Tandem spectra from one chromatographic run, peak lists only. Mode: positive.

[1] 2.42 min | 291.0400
127.0125   8
165.0397   18
213.0584   74
259.0362   100
273.1074   23
274.1657   5

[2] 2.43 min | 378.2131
88.1178   31
97.0706   20
99.0856   30
113.1232   22
115.1471   24
157.0579   28
248.0684   23
261.0378   100
360.3249   52
361.1956   67

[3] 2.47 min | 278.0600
200.2283   3
214.1200   3
218.1116   4
242.2494   3
243.1715   9
246.1031   4
250.1476   3
259.3153   11
260.2464   34
261.0212   100

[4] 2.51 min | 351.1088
123.0785   49
177.0501   31
193.1389   29
223.0699   32
237.2045   75
251.1987   42
263.0923   37
291.2416   85
293.2166   80
333.2003   100

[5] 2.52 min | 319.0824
99.0443   100
110.9045   64
111.0522   63
135.0180   58
137.8670   63
204.0148   67
262.0615   61

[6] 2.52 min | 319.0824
132.0576   17
179.1624   16
205.0003   24
231.2143   16
259.0621   29
277.0390   21
283.1347   16
287.2652   28
301.2208   74
302.2253   100

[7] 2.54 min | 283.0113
89.1263   38
133.0320   62
177.0777   100
194.8965   38
221.1708   24
223.1349   12
237.1574   16
239.2032   23
265.0858   78
266.9093   11

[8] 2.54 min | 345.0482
104.9924   21
127.0158   3
148.9977   5
180.9789   2
219.0398   5
227.0685   5
249.0505   6
262.9821   15
313.0222   12
345.0482   100

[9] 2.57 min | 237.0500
104.0545   7
109.1270   9
118.9983   19
123.1024   19
177.1154   23
179.1669   24
191.0272   15
201.2543   11
205.0922   62
219.0727   100

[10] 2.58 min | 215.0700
71.0499   7
83.0996   19
97.0206   11
101.0683   24
119.0738   100
137.1707   3
165.0353   11
183.0723   3
185.1342   2
197.0632   7

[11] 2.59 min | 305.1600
140.9913   14
191.1440   15
223.0827   14
226.9693   100
245.1225   21
247.1764   10
261.1988   8
272.9940   59
287.1111   49
288.1486   8

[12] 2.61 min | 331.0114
177.1406   4
247.0896   4
248.1340   7
249.0831   38
253.1039   13
263.0150   14
271.1720   11
299.0649   100
312.2605   5
313.2366   22

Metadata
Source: Homo sapiens
Mass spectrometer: LTQ Velos ETD
Method: LC-MS/MS lipidomics positive mode
Clinical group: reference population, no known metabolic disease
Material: blood plasma
Study: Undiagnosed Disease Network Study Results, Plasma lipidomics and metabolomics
